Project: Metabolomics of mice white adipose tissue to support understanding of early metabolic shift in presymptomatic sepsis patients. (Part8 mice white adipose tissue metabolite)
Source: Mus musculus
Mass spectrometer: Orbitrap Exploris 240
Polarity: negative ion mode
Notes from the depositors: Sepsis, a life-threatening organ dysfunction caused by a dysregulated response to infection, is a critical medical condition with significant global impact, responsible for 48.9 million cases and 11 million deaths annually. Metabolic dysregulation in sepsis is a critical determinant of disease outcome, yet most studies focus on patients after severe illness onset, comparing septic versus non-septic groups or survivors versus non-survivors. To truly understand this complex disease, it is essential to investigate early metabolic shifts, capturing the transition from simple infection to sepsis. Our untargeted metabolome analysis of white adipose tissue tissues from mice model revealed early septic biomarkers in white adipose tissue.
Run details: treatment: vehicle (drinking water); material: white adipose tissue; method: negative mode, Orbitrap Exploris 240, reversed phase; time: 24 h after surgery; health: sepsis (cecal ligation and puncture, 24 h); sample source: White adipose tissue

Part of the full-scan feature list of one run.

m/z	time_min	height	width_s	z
194.082	8.24	3.3e5	3	-
229.874	8.24	1.1e5	57	-
334.864	8.25	1.4e5	73	-
216.883	8.26	6.8e4	30	-
589.762	8.26	6.6e4	58	-
207.837	8.27	3.0e5	48	-
123.878	8.27	1.0e5	44	-
588.256	8.27	9.7e4	3	-
437.944	8.27	9.7e4	3	-
219.950	8.27	7.6e4	9	-
478.777	8.27	6.6e4	35	-
429.048	8.27	6.4e4	3	-
470.979	8.28	2.8e5	3	1
456.006	8.28	2.1e5	3	-
525.989	8.28	1.8e5	3	-
482.790	8.28	1.6e5	68	-
239.903	8.28	9.7e4	67	-
444.022	8.28	9.0e4	3	-
223.901	8.28	8.1e4	8	-
502.009	8.28	7.6e4	3	-
521.999	8.28	7.3e4	3	-
511.793	8.28	6.4e4	60	-
548.798	8.28	5.8e4	62	-
724.703	8.28	5.7e4	62	-
349.903	8.28	5.6e4	39	-
199.887	8.28	5.6e4	15	-
102.949	8.29	3.9e5	45	-
404.846	8.29	1.9e5	74	1
422.231	8.29	1.6e5	3	-
153.900	8.29	1.5e5	41	-
189.932	8.29	9.6e4	78	-
554.720	8.29	7.7e4	50	-
102.934	8.31	9.1e4	7	-
257.176	8.31	7.2e4	3	-
146.931	8.32	6.1e4	54	-
316.801	8.32	5.9e4	60	-
476.776	8.33	1.8e5	81	-
593.796	8.34	5.7e4	55	-
197.890	8.35	1.5e5	60	-
592.836	8.35	6.6e4	55	-
162.893	8.35	5.6e4	60	-
219.951	8.36	8.5e4	7	-
230.843	8.37	9.5e4	45	-
194.924	8.37	6.5e4	73	-
226.900	8.38	7.7e4	45	-
222.950	8.38	7.6e4	63	-
324.835	8.38	5.6e4	49	-
219.863	8.39	1.4e5	57	-
223.901	8.39	1.1e5	15	-
686.752	8.39	1.0e5	65	-
245.887	8.39	8.1e4	47	-
534.781	8.39	5.9e4	62	-
294.953	8.39	5.8e4	28	-
242.944	8.40	1.8e5	63	-
195.874	8.40	9.9e4	51	-
378.918	8.40	9.0e4	63	-
235.858	8.40	5.7e4	38	-
738.767	8.40	5.7e4	58	-
343.260	8.41	2.9e5	3	-
310.931	8.41	9.8e4	61	-
542.822	8.41	9.7e4	80	-
522.284	8.41	9.1e4	3	-
219.951	8.41	8.8e4	4	-
205.014	8.41	6.6e4	57	-
207.976	8.41	6.1e4	49	-
534.805	8.42	1.7e5	60	1
316.948	8.42	9.7e4	83	-
328.213	8.44	1.7e5	3	-
226.892	8.45	1.5e5	47	-
462.805	8.45	9.7e4	84	-
456.862	8.47	1.4e5	64	-
474.835	8.47	1.4e5	82	-
299.234	8.47	8.2e4	3	-
170.910	8.47	7.5e4	55	-
239.067	8.48	3.9e5	3	-
525.808	8.48	5.9e4	48	-
102.934	8.49	7.9e4	5	-
173.909	8.49	7.1e4	43	-
754.740	8.49	7.1e4	55	-
190.888	8.49	5.7e4	58	-
387.287	8.50	9.4e4	3	-
233.861	8.50	8.8e4	57	-
157.899	8.51	2.2e5	54	-
158.908	8.51	1.9e5	57	-
228.846	8.51	1.4e5	43	-
517.968	8.51	1.2e5	3	-
214.867	8.51	1.1e5	47	-
163.897	8.51	1.1e5	13	-
209.834	8.51	1.1e5	31	-
200.859	8.51	7.7e4	9	-
191.860	8.51	6.5e4	17	-
241.914	8.51	6.3e4	7	-
193.857	8.51	5.9e4	37	-
333.135	8.52	2.0e5	3	-
350.125	8.52	1.9e5	3	-
401.123	8.52	1.1e5	4	-
411.078	8.52	7.1e4	3	-
479.065	8.52	6.7e4	3	-
203.906	8.53	2.9e5	62	-
170.871	8.53	2.4e5	60	-
149.887	8.53	2.0e5	60	-
172.868	8.53	1.5e5	61	-
159.897	8.53	1.2e5	57	-
602.793	8.53	1.0e5	62	-
210.867	8.53	6.1e4	32	-
91.912	8.56	1.3e5	62	-
102.934	8.56	6.6e4	6	-
292.869	8.56	6.4e4	53	-
353.849	8.56	6.2e4	15	-
248.904	8.57	2.8e5	57	-
163.847	8.57	1.2e5	47	-
420.841	8.57	1.1e5	67	-
494.790	8.57	9.3e4	70	-
204.018	8.57	6.1e4	14	-
433.128	8.57	5.8e4	5	-
382.131	8.57	5.8e4	7	-
243.890	8.58	2.0e5	62	-
365.140	8.58	1.8e5	5	-
219.950	8.58	9.3e4	16	-
174.908	8.58	8.7e4	28	-
176.910	8.58	8.5e4	55	-
271.929	8.58	8.2e4	66	-
443.084	8.58	6.5e4	7	-
326.830	8.59	3.5e5	70	-
150.877	8.59	1.2e5	51	-
240.872	8.59	1.2e5	54	-
151.884	8.59	8.9e4	31	-
312.851	8.59	8.4e4	50	-
536.805	8.59	7.1e4	18	-
622.761	8.59	7.0e4	64	-
289.934	8.60	2.0e5	57	-
293.885	8.60	1.1e5	52	-
201.889	8.61	4.2e5	57	-
173.926	8.61	4.1e5	68	-
203.886	8.61	2.6e5	58	-
142.914	8.61	2.3e5	20	-
119.908	8.61	2.1e5	53	-
279.905	8.61	1.9e5	52	-
133.907	8.61	1.5e5	57	-
186.904	8.61	1.3e5	30	-
238.937	8.61	1.1e5	43	-
223.901	8.61	1.0e5	16	-
242.888	8.61	8.3e4	43	-
183.856	8.61	7.3e4	10	-
269.877	8.61	6.9e4	11	-
123.902	8.62	2.0e5	61	-
129.867	8.62	1.5e5	51	-
143.935	8.62	1.5e5	57	-
219.951	8.62	9.0e4	11	-
209.923	8.62	7.8e4	38	-
233.155	8.62	6.1e4	4	-
619.767	8.62	5.7e4	14	-
307.856	8.63	3.0e5	60	-
253.919	8.63	1.8e5	66	-
102.934	8.63	7.8e4	4	-
656.715	8.63	6.5e4	54	-
197.902	8.63	5.9e4	61	-
220.896	8.64	9.6e4	51	-
122.894	8.64	9.2e4	45	-
533.775	8.64	8.9e4	70	-
125.899	8.64	7.4e4	49	-
190.934	8.64	6.6e4	15	-
325.833	8.66	6.1e4	61	-
101.941	8.67	2.8e5	68	-
169.925	8.67	2.2e5	58	-
252.916	8.67	1.5e5	57	-
443.831	8.67	1.2e5	61	-
352.853	8.67	1.0e5	64	-
466.816	8.67	8.6e4	42	-
213.873	8.67	7.6e4	57	-
228.908	8.67	7.3e4	50	-
281.903	8.67	7.1e4	47	-
453.786	8.67	6.2e4	41	-
302.912	8.67	5.7e4	37	-
556.765	8.67	5.6e4	68	-
238.875	8.68	3.2e5	52	-
205.840	8.68	2.6e5	45	-
303.913	8.68	1.4e5	60	-
236.929	8.68	1.2e5	62	-
161.850	8.68	1.1e5	51	-
114.918	8.68	1.0e5	54	-
529.802	8.68	9.3e4	15	-
488.829	8.68	8.6e4	55	-
121.905	8.68	6.6e4	24	-
313.239	8.69	2.0e5	3	-
223.902	8.69	1.0e5	7	-
448.132	8.69	9.7e4	3	-
247.902	8.69	8.0e4	42	-
388.156	8.69	6.7e4	3	-
523.775	8.69	6.1e4	23	-
193.877	8.70	2.5e5	61	-
440.886	8.70	6.1e4	74	-
524.849	8.72	9.5e4	61	-
670.780	8.72	8.2e4	58	-
189.858	8.72	7.9e4	50	-
216.864	8.72	6.8e4	37	-
212.882	8.72	5.8e4	27	-
148.879	8.73	3.6e5	55	-
470.838	8.73	8.3e4	16	-
180.906	8.73	8.3e4	39	-
526.851	8.73	6.7e4	9	-
439.889	8.73	6.3e4	16	-
339.807	8.73	5.7e4	9	-
192.993	8.74	4.0e5	57	-
320.886	8.74	3.3e5	69	-
349.836	8.74	1.8e5	59	-
530.867	8.74	6.3e4	80	-
660.824	8.74	5.7e4	13	-
178.978	8.75	1.7e5	66	-
210.884	8.75	7.5e4	30	-
388.155	8.78	2.4e5	3	1
624.216	8.79	2.0e5	6	-
615.268	8.79	1.9e5	6	-
692.204	8.79	9.6e4	5	-
186.113	8.79	5.7e4	9	-
538.167	8.80	3.8e5	6	-
693.211	8.80	3.3e5	5	1
725.149	8.80	2.3e5	5	3
549.202	8.80	1.3e5	6	-
761.199	8.80	1.3e5	6	-
647.132	8.80	1.2e5	5	-
935.512	8.80	1.1e5	4	1
495.267	8.80	1.1e5	3	-
442.166	8.80	9.4e4	5	-
553.213	8.80	9.0e4	4	-
530.204	8.80	8.9e4	4	-
189.940	8.80	7.7e4	5	-
755.181	8.80	7.7e4	5	-
726.151	8.80	7.6e4	5	-
231.924	8.80	7.1e4	3	-
562.181	8.80	6.3e4	5	-
669.162	8.80	6.2e4	4	-
541.264	8.81	4.2e5	5	1
421.227	8.81	3.8e5	5	1
547.205	8.81	3.6e5	6	-
456.304	8.81	3.3e5	3	-
913.585	8.81	3.1e5	4	1
737.497	8.81	2.8e5	3	1
539.174	8.81	2.8e5	4	-
620.222	8.81	2.6e5	5	1
523.290	8.81	2.6e5	3	-
110.976	8.81	2.5e5	4	-
496.284	8.81	2.5e5	4	-
598.240	8.81	2.5e5	3	1
501.202	8.81	2.4e5	4	-
91.626	8.81	2.3e5	3	-
527.276	8.81	2.2e5	5	1
265.148	8.81	2.2e5	5	-
709.465	8.81	2.2e5	3	-
203.087	8.81	2.0e5	4	-
188.942	8.81	1.7e5	7	-
906.542	8.81	1.7e5	3	-
703.167	8.81	1.7e5	5	1
469.264	8.81	1.6e5	4	-
833.540	8.81	1.4e5	3	-
146.966	8.81	1.4e5	7	-
647.206	8.81	1.3e5	5	-
677.460	8.81	1.3e5	3	-
751.514	8.81	1.3e5	3	-
687.194	8.81	1.3e5	5	-
561.232	8.81	1.2e5	5	-
203.074	8.81	1.2e5	5	-
509.236	8.81	1.2e5	3	-
551.197	8.81	1.1e5	3	-
615.195	8.81	1.0e5	3	-
574.144	8.81	1.0e5	4	-
102.827	8.81	9.7e4	3	-
945.524	8.81	9.4e4	3	-
229.937	8.81	9.4e4	9	-
518.309	8.81	9.2e4	3	-
293.178	8.81	8.9e4	5	-
629.221	8.81	8.1e4	4	-
353.200	8.81	8.0e4	5	-
93.957	8.81	7.8e4	3	-
554.195	8.81	7.6e4	3	-
455.313	8.81	7.4e4	3	-
574.226	8.81	7.3e4	3	-
737.147	8.81	7.3e4	4	-
187.098	8.81	7.3e4	5	-
248.922	8.81	6.5e4	9	-
655.166	8.81	5.7e4	3	-
579.218	8.82	3.4e5	5	1
609.251	8.82	1.9e5	5	-
403.953	8.82	1.8e5	9	-
455.187	8.82	1.7e5	5	-
565.239	8.82	1.7e5	5	1
560.182	8.82	1.6e5	5	-
113.989	8.82	1.4e5	6	-
494.228	8.82	1.3e5	5	-
390.906	8.82	1.3e5	8	-
715.200	8.82	1.2e5	5	-
503.199	8.82	1.0e5	3	-
572.147	8.82	1.0e5	5	-
611.156	8.82	9.4e4	5	-
677.239	8.82	9.2e4	5	-
555.196	8.82	8.6e4	5	-
617.274	8.82	8.4e4	3	-
569.307	8.82	8.2e4	3	-
141.936	8.82	8.0e4	5	-
102.933	8.82	7.3e4	5	-
131.944	8.82	6.3e4	5	-
623.228	8.82	6.2e4	4	-
559.177	8.83	2.0e5	6	-
721.488	8.83	1.8e5	3	-
793.135	8.83	1.3e5	5	-
616.271	8.83	7.4e4	5	-
186.934	8.83	7.1e4	7	-
175.942	8.83	6.8e4	7	-
548.195	8.84	3.0e5	3	-
569.206	8.84	1.8e5	5	-
255.929	8.84	1.6e5	9	-
384.161	8.84	1.5e5	8	-
376.891	8.84	1.3e5	8	-
412.192	8.84	1.0e5	2	-
436.132	8.85	1.4e5	3	-
394.152	8.86	1.3e5	3	-
377.162	8.86	1.0e5	3	-
445.149	8.86	7.9e4	3	-
223.901	8.89	9.4e4	5	-
462.878	8.91	6.3e4	12	-
102.934	8.92	8.0e4	6	-
518.041	8.93	6.9e4	3	-
544.998	8.94	2.0e5	3	1
530.024	8.94	1.4e5	3	-
600.007	8.94	1.2e5	3	-
219.951	8.94	9.2e4	11	-
511.963	8.94	9.1e4	3	-
525.986	8.94	8.9e4	3	-
519.996	8.94	6.7e4	3	-
379.156	8.96	2.8e5	7	1
396.146	8.96	1.0e5	7	-
102.933	8.96	7.6e4	4	-
457.099	8.97	1.2e5	7	-
447.144	8.97	1.2e5	7	-
525.087	8.97	9.4e4	7	-
593.074	8.97	8.0e4	5	-
223.901	9.00	1.1e5	13	-
661.062	9.00	6.2e4	5	-
293.179	9.03	5.6e4	7	-
191.932	9.04	5.6e4	12	-
408.101	9.05	2.2e5	3	1
398.072	9.05	1.0e5	3	-
400.069	9.05	6.2e4	3	-
536.300	9.06	4.1e5	4	1
418.130	9.06	1.4e5	3	-
349.903	9.06	5.9e4	14	-
438.178	9.07	7.8e4	3	-
101.981	9.07	6.4e4	8	-
421.188	9.07	6.2e4	3	-
489.175	9.07	6.2e4	3	-
459.139	9.08	2.7e5	4	1
495.115	9.08	2.4e5	4	1
128.878	9.08	1.6e5	56	-
482.138	9.08	1.4e5	5	-
514.148	9.08	1.3e5	4	1
383.221	9.08	7.3e4	3	-
550.125	9.08	6.5e4	5	-
593.099	9.08	5.6e4	3	-
455.188	9.09	6.6e4	9	-
200.859	9.10	1.1e5	4	-
171.947	9.10	5.6e4	18	-
219.950	9.13	9.7e4	11	-
443.332	9.14	3.2e5	4	1
532.220	9.14	1.7e5	4	1
542.249	9.14	1.5e5	4	1
522.192	9.14	9.2e4	4	-
222.950	9.14	8.2e4	64	-
102.934	9.15	7.7e4	7	-
223.901	9.17	1.1e5	5	-
219.951	9.18	1.1e5	12	-
241.914	9.18	9.3e4	4	-
102.934	9.18	7.4e4	5	-
489.214	9.19	2.2e5	3	1
557.202	9.19	1.1e5	4	-
506.205	9.19	1.1e5	5	-
567.158	9.19	6.6e4	3	-
635.146	9.19	6.3e4	3	-
155.897	9.19	5.9e4	32	-
480.103	9.26	1.1e5	5	1
418.130	9.26	9.1e4	4	-
510.133	9.26	8.3e4	6	-
102.934	9.26	7.3e4	3	-
470.074	9.26	6.6e4	4	-
423.075	9.26	6.1e4	3	-
564.061	9.26	6.0e4	3	-
436.046	9.26	5.8e4	3	-
408.101	9.27	4.0e5	4	1
709.991	9.27	1.9e5	4	1
421.078	9.27	1.6e5	4	-
373.204	9.27	1.2e5	3	-
699.962	9.27	1.1e5	5	-
431.108	9.27	8.0e4	5	-
520.162	9.27	8.0e4	5	-
402.066	9.27	5.7e4	3	-
754.740	9.28	6.6e4	101	-
619.289	9.30	3.2e5	4	1
250.145	9.30	8.7e4	3	-
371.292	9.31	5.9e4	3	-
219.951	9.37	7.2e4	7	-
586.316	9.37	5.9e4	3	-
